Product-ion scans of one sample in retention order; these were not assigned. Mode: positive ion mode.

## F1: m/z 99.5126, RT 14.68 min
78.999|15
79.016|2
83.893|1
83.995|4
84.995|2
87.004|1
88.004|67
88.025|2
89.002|22
90.006|1
92.059|1
93.002|3
96.035|1
97.010|100
98.008|27

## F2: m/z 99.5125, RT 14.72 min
76.017|4
77.995|6
78.999|9
79.997|6
85.025|3
87.006|3
88.004|76
88.026|5
93.001|7
94.006|4
94.029|4
96.009|12
97.010|100
97.029|24
98.008|18

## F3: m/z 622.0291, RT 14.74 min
212.914|3
214.915|4
227.925|5
245.942|5
247.940|3
287.955|4
288.934|6
290.924|3
331.959|5
373.962|3
393.967|4
455.992|4
475.995|3
477.989|3
540.004|27
558.006|5
607.470|3
622.027|100

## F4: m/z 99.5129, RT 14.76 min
79.002|17
79.019|27
82.012|7
83.996|10
87.005|58
88.004|64
88.026|12
89.003|17
92.952|8
96.009|23
97.009|100
97.027|35
98.009|26

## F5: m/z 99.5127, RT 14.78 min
76.932|10
78.019|12
78.999|23
87.004|26
87.071|13
88.006|85
88.023|24
89.000|38
94.032|16
95.009|12
95.995|18
96.010|62
97.010|100
97.030|43
97.990|13
98.009|19

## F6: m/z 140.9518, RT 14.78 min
84.960|14
85.940|3
90.946|3
93.070|3
96.973|6
97.969|8
98.973|3
113.962|2
115.962|4
116.970|2
117.040|4
118.039|6
118.966|6
126.969|1
129.983|2
138.945|2
140.953|100

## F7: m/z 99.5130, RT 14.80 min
77.941|7
78.000|15
78.999|19
79.019|23
85.024|13
87.002|33
88.001|54
88.022|13
88.118|15
88.998|15
90.950|10
94.029|10
96.010|52
97.010|62
97.030|100
97.126|14
98.007|57

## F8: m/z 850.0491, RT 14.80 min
153.987|5
165.941|4
214.915|5
227.927|7
236.964|5
299.928|10
319.933|4
359.947|4
412.939|4
458.248|4
563.988|4
675.981|13
676.979|5
808.003|100
809.003|28
829.090|6
847.364|4
850.052|29

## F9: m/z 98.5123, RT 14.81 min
77.999|33
78.999|9
79.017|5
83.998|9
87.004|100
87.029|8
88.006|21
88.029|12
90.945|7
95.009|15
96.010|45
96.035|13
97.010|13

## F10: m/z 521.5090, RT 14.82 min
95.010|5
206.932|5
214.915|5
215.926|5
247.934|5
298.975|5
330.973|5
372.862|6
411.104|5
421.842|5
451.484|16
498.492|89
498.994|14
499.489|7
500.225|6
507.498|100
508.007|24
508.510|6

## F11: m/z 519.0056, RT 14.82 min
165.944|9
168.979|8
232.926|9
243.983|8
353.745|8
460.487|8
464.811|11
480.482|9
483.555|9
484.368|8
498.492|64
498.999|30
499.487|10
507.499|100
507.996|13
509.988|10
514.017|9
516.506|8

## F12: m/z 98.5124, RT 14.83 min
77.021|8
77.999|27
87.002|69
87.952|5
88.005|29
88.019|16
96.009|100
96.039|30
97.007|25

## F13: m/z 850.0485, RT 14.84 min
212.917|4
225.932|4
227.925|8
228.911|4
245.937|9
319.935|5
320.923|4
438.716|3
543.953|6
563.968|3
655.973|3
658.719|4
675.982|9
695.979|4
808.000|100
809.008|10
841.991|4
850.052|27

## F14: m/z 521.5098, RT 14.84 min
186.843|8
317.832|9
320.915|11
321.925|18
362.288|8
411.347|8
416.909|8
441.803|8
442.483|8
448.271|12
457.697|9
480.486|19
498.493|71
498.995|20
499.496|10
507.497|100
508.000|77
516.504|8

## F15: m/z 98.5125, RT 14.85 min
76.016|4
77.999|18
78.995|4
86.006|3
87.004|96
87.028|3
88.027|23
89.937|4
90.949|3
93.019|5
95.010|5
96.009|100
97.011|13

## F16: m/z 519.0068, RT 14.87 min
99.011|9
254.966|8
279.912|9
321.925|18
359.050|8
413.937|12
418.254|8
433.496|8
433.811|9
435.030|8
442.485|11
472.275|9
480.490|16
480.840|10
498.495|85
507.499|100
508.003|29
510.006|13

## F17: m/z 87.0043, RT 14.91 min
76.517|100
83.983|89
87.002|54

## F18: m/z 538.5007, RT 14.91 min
95.009|8
167.939|5
247.928|6
250.913|6
266.909|9
404.498|7
436.828|6
451.302|9
453.950|11
454.930|6
489.498|7
498.492|72
498.747|7
498.993|10
507.502|100
507.996|12
519.010|24
526.989|8

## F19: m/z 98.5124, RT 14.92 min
77.001|2
77.999|12
82.997|8
86.007|3
87.004|100
90.947|2
95.010|2
96.009|66
97.007|2

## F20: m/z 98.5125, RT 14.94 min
77.999|12
82.997|6
86.007|4
87.005|100
88.005|2
88.024|1
95.013|5
96.010|65
97.010|4

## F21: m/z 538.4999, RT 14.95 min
275.015|9
324.915|9
343.234|9
358.783|9
395.487|12
424.472|9
473.308|8
478.255|8
490.151|8
497.784|11
498.490|70
498.984|10
507.499|100
510.001|19
516.517|19
519.010|14
520.031|9
526.989|20

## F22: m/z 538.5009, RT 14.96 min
217.784|8
339.985|10
473.074|9
476.895|7
484.477|8
498.492|28
499.023|12
499.183|8
500.990|11
509.999|100
510.162|8
510.504|12
512.821|10
516.513|10
519.003|57
519.516|14
522.213|10
526.989|18

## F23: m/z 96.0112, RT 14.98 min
75.945|1
76.931|1
77.004|2
78.000|19
78.988|2
81.937|3
82.944|3
82.997|6
84.117|1
86.007|11
86.963|2
87.005|100
89.877|1
90.947|2
90.990|2
94.013|2
94.065|2
96.009|31

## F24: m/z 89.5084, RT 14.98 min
77.001|7
78.000|20
78.998|2
79.018|11
81.938|8
82.942|2
82.997|3
83.937|2
83.994|2
86.005|10
87.005|100
88.005|2

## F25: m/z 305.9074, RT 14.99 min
100.932|20
117.958|14
159.965|14
175.926|13
178.869|19
179.889|32
208.879|16
217.859|14
218.867|33
222.853|13
235.872|49
244.867|14
246.865|17
253.880|100
264.874|35
276.898|21
281.869|24
282.882|28

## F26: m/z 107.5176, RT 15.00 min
77.999|22
78.999|2
81.936|4
82.997|6
86.007|13
87.005|100
88.932|7
89.940|5
90.949|4
95.011|4
96.010|42
97.933|3
98.016|3
98.942|2
99.012|4
99.946|2
105.016|3
105.936|2

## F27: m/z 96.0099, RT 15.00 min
78.000|27
81.937|9
82.995|6
86.008|9
86.038|2
86.096|3
87.004|100
87.926|3
90.947|2
94.004|3
96.010|34

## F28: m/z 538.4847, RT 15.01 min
95.012|23
209.974|17
298.775|17
361.788|21
364.730|17
415.307|18
440.344|19
484.242|19
498.701|20
501.003|49
505.439|20
507.493|21
507.513|23
509.999|100
519.009|88
520.003|19
526.992|28
527.306|20

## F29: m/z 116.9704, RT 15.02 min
76.933|15
78.000|21
84.967|15
85.946|13
87.004|28
88.931|54
90.946|56
91.059|23
94.941|19
96.009|39
97.934|33
97.969|25
100.944|13
107.020|34
112.986|14
113.964|100
114.969|37
116.972|43

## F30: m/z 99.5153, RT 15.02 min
77.999|16
79.019|2
80.992|1
81.938|5
82.997|6
86.007|8
87.005|100
88.004|6
89.004|2
90.009|3
90.949|7
93.126|1
95.012|4
96.009|38
97.009|5
97.933|2
97.953|2
98.015|1

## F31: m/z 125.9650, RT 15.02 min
78.035|14
84.959|100
88.933|27
88.949|12
90.900|12
90.939|12
91.949|14
93.020|12
97.028|17
99.947|12
102.953|13
102.969|26
109.946|15
114.972|14
116.969|17
123.963|20
124.022|21
124.086|48

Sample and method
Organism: Homo sapiens
Acquired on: maXis 4G
Preparation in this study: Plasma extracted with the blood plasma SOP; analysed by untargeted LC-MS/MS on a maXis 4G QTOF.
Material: blood plasma
Clinical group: liver cirrhosis
Project: Nobel twin study blood plasma
Tags: blood, serum, twins, NAFLD, Cirrhosis
